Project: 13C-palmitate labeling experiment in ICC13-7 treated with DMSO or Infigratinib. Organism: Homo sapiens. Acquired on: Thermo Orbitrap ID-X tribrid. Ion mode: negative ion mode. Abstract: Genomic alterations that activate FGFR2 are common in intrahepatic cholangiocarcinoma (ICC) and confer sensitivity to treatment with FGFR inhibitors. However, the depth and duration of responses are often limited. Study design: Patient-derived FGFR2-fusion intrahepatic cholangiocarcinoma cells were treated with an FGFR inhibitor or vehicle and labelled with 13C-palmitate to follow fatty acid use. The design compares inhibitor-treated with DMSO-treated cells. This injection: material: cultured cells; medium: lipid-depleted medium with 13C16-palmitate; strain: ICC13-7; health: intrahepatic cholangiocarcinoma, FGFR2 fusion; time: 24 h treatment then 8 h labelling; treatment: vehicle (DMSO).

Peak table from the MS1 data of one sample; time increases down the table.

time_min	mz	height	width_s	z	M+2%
20.31	105.000	2.3e5	12	1	-
20.33	175.043	5.2e5	8	1	-
20.33	116.929	3.1e5	8	-	-
20.33	172.958	1.6e5	11	-	-
20.36	76.970	6.9e5	11	-	-
20.36	100.986	5.7e5	8	-	-
20.36	194.906	2.3e5	8	-	-
20.41	175.043	5.3e5	11	-	-
20.41	89.024	1.4e5	19	-	-
20.42	173.104	2.3e5	13	-	-
20.42	175.043	2.2e5	5	-	-
20.42	144.975	1.3e5	12	-	-
20.42	194.906	1.3e5	9	-	-
20.45	76.970	7.3e5	36	-	-
20.45	96.970	3.9e5	22	-	-
20.45	78.959	3.3e5	16	-	-
20.45	116.929	2.9e5	8	-	-
20.45	191.020	1.1e5	8	1	-
20.46	100.986	6.9e5	11	-	-
20.46	194.906	2.0e5	8	-	-
20.46	144.975	1.6e5	5	-	-
20.46	172.958	1.3e5	15	-	-
20.51	122.968	1.2e5	6	-	-
20.51	191.020	1.0e5	5	-	-
20.54	100.986	1.0e6	7	-	-
20.54	78.959	3.1e5	16	-	-
20.54	116.929	2.4e5	13	-	-
20.54	162.960	1.2e5	5	-	-
20.56	175.043	4.6e5	16	-	-
20.56	100.986	2.3e5	4	-	-
20.59	100.986	1.6e6	7	-	-
20.59	166.957	4.4e5	6	-	-
20.59	188.939	4.3e5	4	-	-
20.59	144.975	3.8e5	8	-	-
20.59	122.968	3.4e5	8	-	-
20.59	90.971	2.3e5	11	-	-
20.60	100.986	2.3e5	6	-	-
20.60	144.975	1.9e5	5	-	-
20.60	156.943	1.2e5	18	1	54
20.63	166.957	1.1e6	8	-	-
20.63	122.968	8.9e5	6	1	1
20.63	105.000	2.0e5	23	-	-
20.65	100.986	3.8e5	5	-	-
20.69	122.967	1.2e6	8	1	1
20.69	162.960	4.9e5	8	-	-
20.72	334.896	1.4e6	8	-	-
20.72	134.973	1.3e5	8	-	-
20.73	122.967	1.5e6	5	-	-
20.76	134.973	1.5e5	8	-	-
20.81	188.940	2.4e5	5	-	-
20.81	166.958	1.9e5	7	-	-
20.84	272.922	1.0e6	112	-	-
20.84	431.868	2.1e5	12	-	-
20.84	165.973	1.7e5	10	-	-
20.84	100.986	1.1e5	10	-	-
20.84	156.955	9.8e4	5	-	-
20.85	100.002	2.0e5	10	-	-
20.88	206.950	3.4e5	82	-	-
20.88	140.978	2.7e5	18	-	-
20.88	156.955	1.4e5	14	-	-
20.88	420.877	1.3e5	15	-	-
20.90	165.973	2.6e5	5	-	-
20.90	134.973	1.8e5	10	-	-
20.92	336.895	5.0e5	24	-	-
20.92	356.904	4.5e5	57	1	-
20.92	166.959	2.4e5	7	-	-
20.92	160.949	1.8e5	6	1	24
20.92	559.814	1.3e5	15	-	-
20.92	230.936	1.1e5	110	-	-
20.94	144.976	2.8e5	5	-	-
20.94	116.960	1.9e5	7	-	-
20.94	138.942	1.7e5	10	-	-
20.96	184.968	9.4e5	32	1	-
20.96	397.864	1.3e5	12	-	-
20.98	166.958	3.5e5	5	-	-
21.02	166.957	1.7e6	5	-	-
21.02	144.975	1.3e6	5	-	-
21.02	165.973	3.4e5	5	-	-
21.02	100.002	2.8e5	9	-	-
21.02	138.941	2.4e5	5	-	-
21.02	175.043	1.7e5	7	-	-
21.02	134.973	1.6e5	7	-	-
21.04	162.960	1.2e6	7	1	-
21.04	160.949	3.4e5	9	1	10
21.04	116.960	3.3e5	5	1	7
21.04	140.978	3.0e5	9	-	-
21.04	178.934	1.8e5	7	-	-
21.08	397.864	1.9e5	30	-	-
21.08	439.855	1.1e5	9	-	-
21.09	144.975	1.4e6	6	1	5
21.09	165.973	4.1e5	7	1	-
21.09	160.949	4.0e5	7	-	-
21.09	116.960	3.7e5	5	1	10
21.09	138.942	3.5e5	5	-	-
21.09	100.002	3.1e5	5	1	-
21.09	175.043	1.6e5	14	-	-
21.09	134.973	1.5e5	5	-	-
21.12	204.913	1.7e6	35	-	-
21.12	244.906	1.3e6	19	1	-
21.12	350.870	5.1e5	19	-	-
